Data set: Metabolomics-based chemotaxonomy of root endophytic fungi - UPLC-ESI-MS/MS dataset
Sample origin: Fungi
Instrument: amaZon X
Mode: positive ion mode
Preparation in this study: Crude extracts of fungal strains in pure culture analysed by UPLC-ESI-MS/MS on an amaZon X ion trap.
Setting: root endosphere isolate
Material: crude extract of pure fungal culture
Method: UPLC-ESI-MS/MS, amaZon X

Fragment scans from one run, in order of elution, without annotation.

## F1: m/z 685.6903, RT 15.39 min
strong (>30%): 515.199 674.073 515.504 321.272 668.481 459.272 666.177 405.192 358.020 552.334 676.829 562.397
medium (5-30%): 657.741 667.149 522.731 429.013 484.178 557.304

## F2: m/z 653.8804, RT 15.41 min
strong (>30%): 371.231 533.224 515.264 313.176
medium (5-30%): 372.251 233.122 516.358 635.343 327.804 329.131 641.722 590.055 505.023 584.834 297.290 556.242 484.085 517.402

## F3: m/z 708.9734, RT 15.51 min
strong (>30%): 663.410 664.352
medium (5-30%): 607.337 608.336
weak (<5%): 665.396 551.282 552.248 609.369 663.958

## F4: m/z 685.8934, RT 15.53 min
strong (>30%): 429.049 663.329 291.024 507.710 669.149 539.740 515.382 656.397 430.054 270.803 367.214 628.303 329.335 440.335 621.303 672.509 668.148 667.453

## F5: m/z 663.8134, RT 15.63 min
strong (>30%): 607.296 551.292 552.281 608.308
medium (5-30%): 495.278 496.249 553.265
weak (<5%): 497.283 609.306 607.597

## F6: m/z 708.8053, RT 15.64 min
strong (>30%): 663.424 664.366 607.365
medium (5-30%): 608.358
weak (<5%): 552.347 551.333

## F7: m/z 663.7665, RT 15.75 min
strong (>30%): 607.319 551.293 552.306
medium (5-30%): 608.345 495.261 496.244 553.277
weak (<5%): 609.364 497.263 551.714 651.210

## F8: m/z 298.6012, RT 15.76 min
strong (>30%): 279.210 281.166 183.116 241.240 263.214 131.021 245.178 280.021
medium (5-30%): 174.960 281.929 243.053 151.084 280.928 143.084 221.053 141.084 177.146 172.990

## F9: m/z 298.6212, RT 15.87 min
strong (>30%): 133.041 179.116 266.275 254.084 279.303 241.241 234.991
medium (5-30%): 198.178 263.245 137.082 174.991 270.239 278.864 263.071 191.239
weak (<5%): 230.830 280.259

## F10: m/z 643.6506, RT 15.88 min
strong (>30%): 309.220 631.458 233.133 447.324 632.092 407.224
medium (5-30%): 599.249 490.329 290.868 291.116 616.391 524.083 405.232 633.224 627.434 631.815 270.038 299.346

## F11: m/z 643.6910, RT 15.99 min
strong (>30%): 233.150 309.249 631.668 357.742 291.014 540.899
medium (5-30%): 473.846 482.233 542.261 503.294 523.267 621.312 631.062 415.212 616.328 442.242 483.328 556.288

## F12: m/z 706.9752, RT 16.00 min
strong (>30%): 663.420 690.432 233.111 632.367 323.356 551.305 501.760 607.323 587.402 349.207 702.439
medium (5-30%): 691.432 564.087 672.414 348.808 291.118 615.341 689.259

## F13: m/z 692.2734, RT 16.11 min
strong (>30%): 233.109 323.292 674.371 571.422 411.308 291.025 680.397 305.742 616.319 646.455 401.803 672.383 320.062 526.241 349.056 679.858 259.117 624.376

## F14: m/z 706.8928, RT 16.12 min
strong (>30%): 607.317 663.362 233.164 704.418 690.262 323.360 657.470 587.451
medium (5-30%): 556.314 673.314 241.260 615.335 632.243 349.167 425.292 675.439 701.430 483.175

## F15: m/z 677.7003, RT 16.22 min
strong (>30%): 233.130 665.330 541.314 411.094 620.280 614.324 665.660 471.835 542.281 466.090 389.217 291.158 407.235 664.830 534.144 203.866 617.413 620.742

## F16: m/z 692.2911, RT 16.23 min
strong (>30%): 323.282 665.338 233.088
medium (5-30%): 621.477 681.627 292.140 465.252 465.676 681.839 523.727 614.373 406.431 513.351 593.397 324.392 642.875 676.407 678.323

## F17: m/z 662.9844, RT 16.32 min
strong (>30%): 551.277 607.276 495.263
medium (5-30%): 496.286 233.130 552.299 483.278 503.182 482.858 563.313 395.818 465.325 505.154 464.686 650.911 540.347 407.120 385.394

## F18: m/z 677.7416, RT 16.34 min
strong (>30%): 233.129 665.387 531.647 516.131 527.285 335.161 394.262 347.213
medium (5-30%): 505.276 665.797 621.380 283.247 535.197 474.723 622.033 628.370 665.011 543.241

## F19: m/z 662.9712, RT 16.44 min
strong (>30%): 551.287 607.292 495.239
medium (5-30%): 233.055 552.323 608.381 496.198 291.144 621.348 367.217 309.078 522.834 483.081 375.868 651.704 422.055 568.773 234.061

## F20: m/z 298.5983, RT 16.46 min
strong (>30%): 279.111 281.144 240.178 196.116 239.147 255.960 187.147 257.302
medium (5-30%): 280.714 282.209 253.123 229.021 133.084 252.878 195.173 170.177 250.829
weak (<5%): 109.111

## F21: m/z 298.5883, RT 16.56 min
strong (>30%): 281.024 280.244 252.149 129.115 198.991 177.053 238.209
medium (5-30%): 227.271 233.147 147.084 279.188 112.928 235.147 253.087 262.959 282.272 101.084 240.208

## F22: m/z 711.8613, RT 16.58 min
strong (>30%): 233.146 377.354 674.438 291.173 687.391 646.355 693.615 397.291 709.443 665.426 465.199 367.182 701.426 650.335
medium (5-30%): 647.459 568.346 664.387 686.428

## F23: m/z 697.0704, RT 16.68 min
strong (>30%): 233.154 681.328 407.209 600.726 644.313 476.241 548.305 674.383 484.251 425.304 483.343 660.388 679.356 680.378 349.102 475.710 541.244 291.061

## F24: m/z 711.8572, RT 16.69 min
strong (>30%): 377.302 664.411 233.149 709.524 393.375
medium (5-30%): 665.452 387.201 378.249 672.329 291.083 664.954 523.152 635.963 503.340 659.394 595.914 389.262 614.282

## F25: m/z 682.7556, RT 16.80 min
strong (>30%): 233.027 407.141 389.211 635.307 665.525 291.099 670.226 415.373 599.221
medium (5-30%): 465.146 600.267 482.118 665.210 540.351 422.491 551.834 679.399 425.079

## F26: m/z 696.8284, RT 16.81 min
strong (>30%): 233.105 433.227 676.325 616.395 660.431 237.243 674.456
medium (5-30%): 523.201 443.272 687.929 633.475 232.748 387.038 557.397 598.363 483.281 653.060 524.115

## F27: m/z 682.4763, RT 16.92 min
strong (>30%): 233.125 670.450 291.170 674.362 523.236 616.344 671.647 415.782 465.170 367.280 599.276 541.100 482.171 483.303 357.365 679.455 621.322 425.244

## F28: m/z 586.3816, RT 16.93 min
strong (>30%): 530.339 474.343 475.312
medium (5-30%): 531.335
weak (<5%): 476.321 371.194

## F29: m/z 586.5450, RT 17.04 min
strong (>30%): 530.385 474.278 475.321
medium (5-30%): 531.351 281.256 372.168 530.890 476.345
weak (<5%): 558.307 532.297 371.184 569.331 568.015 531.858 315.146 505.366 283.292 255.247

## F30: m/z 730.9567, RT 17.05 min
strong (>30%): 233.044 530.307 563.361 425.281 679.440 704.388 700.332 291.200 250.901 589.690 685.647 712.837 646.330 379.074 558.271 687.680 518.930 571.271

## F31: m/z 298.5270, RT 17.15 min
strong (>30%): 281.215 253.116 237.241 280.200 279.122 242.054 133.991 192.992 270.221
medium (5-30%): 172.990 123.147 109.142 113.958 100.024 261.270 144.084 184.178 251.267

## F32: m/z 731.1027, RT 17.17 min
strong (>30%): 233.175 483.289 505.402 563.356 592.122 584.647 709.198 709.375 417.803 643.297 339.290 646.212 439.741 407.090 656.054 704.367
medium (5-30%): 328.274 581.150

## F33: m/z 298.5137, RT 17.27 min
strong (>30%): 281.189 211.022 279.193 213.147 175.058 133.147 279.816 186.928 239.099 252.803 181.115 255.281 210.084 199.053
medium (5-30%): 100.053 156.116 245.272 228.272

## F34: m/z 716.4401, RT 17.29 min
strong (>30%): 233.168 349.141 483.249 444.651 465.280 656.341
medium (5-30%): 599.163 520.054 541.296 469.232 648.838 290.995 309.216 502.612 585.402 704.185 709.417 540.966

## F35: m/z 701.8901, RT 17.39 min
strong (>30%): 233.153 674.407 689.320 679.462 541.319 367.229 291.106 688.962 505.185 563.333 656.776 656.443 425.261 270.058 502.113 406.042 605.428 531.666

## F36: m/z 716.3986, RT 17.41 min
strong (>30%): 233.169 291.025 407.064 575.526 614.320 701.332 489.022 616.308 415.769 366.147 569.803 309.141 570.338 270.210 425.210 466.532 292.172 598.679

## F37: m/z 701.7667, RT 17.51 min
strong (>30%): 291.140 674.412 233.148 672.419 563.406 675.523 556.370 309.304 627.922 614.337 503.326 619.279 232.948 425.225 598.299
medium (5-30%): 407.177 656.401 487.278

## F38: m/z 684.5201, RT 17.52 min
strong (>30%): 429.035 430.066
medium (5-30%): 355.017 666.588 356.056 431.017 358.948 357.024 667.689 670.380 233.149 393.663 268.956
weak (<5%): 324.908 285.004 428.317 429.705 359.916

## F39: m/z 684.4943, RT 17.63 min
strong (>30%): 429.061 355.013 430.056
medium (5-30%): 666.599 431.023 356.057 667.696 359.928 268.956 285.005 667.487
weak (<5%): 668.390 374.826 666.795 361.838 648.701 324.969 649.559

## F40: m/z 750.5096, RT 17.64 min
strong (>30%): 709.341
medium (5-30%): 732.471 349.050 704.575 686.436 465.304 710.379 483.349 656.330 599.267 647.794 523.148 674.452 367.304 621.313 729.996 311.300 716.198

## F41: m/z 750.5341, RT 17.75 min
strong (>30%): 709.330
medium (5-30%): 710.324 233.233 704.431 556.369
weak (<5%): 313.204 646.459 261.773 696.927 575.491 455.194 680.574 631.554 430.711 366.767 602.659 476.300 592.304

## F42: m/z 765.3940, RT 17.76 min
strong (>30%): 491.388 748.431 614.354 493.276 663.367 233.127 291.132 490.979 616.448 309.123 541.239 632.366 440.239 722.406 493.489 467.400 556.318 369.273

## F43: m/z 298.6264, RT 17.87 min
strong (>30%): 252.754 250.764 281.216 273.844 213.159 225.209 279.173 270.244 268.227 286.803 289.868 269.178 162.115 236.928 239.205 177.053 198.928
medium (5-30%): 280.260

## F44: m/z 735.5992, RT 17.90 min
strong (>30%): 233.090 585.211 291.026 715.373 716.377 643.071 445.272 657.334 615.390 688.518 542.295 456.482 504.703 689.522 482.332 407.038 347.194 480.237

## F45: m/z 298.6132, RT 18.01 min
strong (>30%): 185.921 280.135 279.114 151.115 273.841 213.210 268.179 261.188 252.763 278.068 279.297 253.179 254.241
medium (5-30%): 202.991 282.964 281.092 238.928 254.772

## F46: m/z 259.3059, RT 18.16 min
strong (>30%): 174.004
medium (5-30%): 240.059 241.834 241.002 235.838 236.806 230.293
weak (<5%): 191.929 184.036 213.022 216.978 238.935 191.022 202.146 234.960 237.804 219.089 187.161

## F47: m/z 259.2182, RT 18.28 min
strong (>30%): 173.919 235.773
medium (5-30%): 241.833 212.969 240.139 170.991 236.764 236.296 239.870 239.024 220.835 238.097 129.053 217.959 240.865 185.053 211.084 108.044

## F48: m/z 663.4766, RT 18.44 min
strong (>30%): 607.359 543.364 551.269 552.287
medium (5-30%): 608.419 495.252 544.359 496.252 564.638 615.483 515.676 523.397 569.930 563.620 550.777 584.516 571.713 639.010

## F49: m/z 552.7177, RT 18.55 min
strong (>30%): 361.856
medium (5-30%): 362.849 491.980 359.919 491.402 495.170 492.524 523.609 523.237 491.769 490.937 496.222 471.678 522.827 492.214 498.180 492.864 490.693

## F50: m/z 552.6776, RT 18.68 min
strong (>30%): 361.872
medium (5-30%): 492.369 491.544 490.793 492.138 491.256 362.861 523.458 523.735 494.545 359.871 507.695 473.346 510.813 520.135 492.883 472.442 523.209

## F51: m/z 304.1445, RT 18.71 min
strong (>30%): 280.789
medium (5-30%): 281.787 276.875 282.138 282.697
weak (<5%): 291.709 284.125 275.810 281.231 274.807 301.013 283.105 286.190 284.993 260.022 241.274 280.251 256.069

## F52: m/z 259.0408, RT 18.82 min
strong (>30%): 174.008 235.797 241.820 231.023
medium (5-30%): 240.169 213.056 233.896 186.978 172.897 248.741 237.119 239.075 237.863 124.022 230.209 185.022 144.084 216.988

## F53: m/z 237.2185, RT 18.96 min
strong (>30%): 118.057
medium (5-30%): 195.053 177.036 149.989
weak (<5%): 107.990 218.998 189.023 216.998 213.897

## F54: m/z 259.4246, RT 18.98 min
strong (>30%): 173.976 235.799 241.758
medium (5-30%): 231.024 212.983 236.891 257.822 213.806 228.084 147.071 251.274 168.022 236.111 200.252 231.959 175.053 234.748 216.777

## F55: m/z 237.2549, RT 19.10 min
strong (>30%): 118.042
medium (5-30%): 150.007 195.103 218.877 177.037
weak (<5%): 217.168 159.160 131.147 203.155 218.057 102.115 211.991 207.084

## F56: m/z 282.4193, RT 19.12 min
strong (>30%): 265.229 247.272 263.156
medium (5-30%): 149.106 245.215 241.856 259.848 135.088 165.154 280.740 237.107 217.150 177.191 199.191 248.172 221.092 246.178 213.209

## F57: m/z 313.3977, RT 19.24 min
strong (>30%): 201.084 176.147 266.977 109.074 161.022 297.147 257.308 281.023 257.087 237.209 192.054 163.115 105.022 103.112 239.163 238.959 254.742 283.772

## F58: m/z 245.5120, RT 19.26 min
strong (>30%): 199.152 217.045 227.116
medium (5-30%): 185.075 145.084 209.059 120.083 217.236 184.022 177.095 157.106 135.022 183.115 170.022 161.141 226.838 204.083 172.979

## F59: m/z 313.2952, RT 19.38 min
strong (>30%): 239.066 257.181 235.998 277.803 287.088
medium (5-30%): 170.053 213.091 237.184 295.147 221.022 129.147 179.178 280.272 204.897 173.205 289.741 269.857 309.834

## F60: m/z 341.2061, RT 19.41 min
strong (>30%): 285.347 247.213 165.212 249.234 265.165 321.987 301.897 117.006 296.029 266.094 127.085 139.064 338.212
medium (5-30%): 333.710 111.058 339.053 335.803 267.336
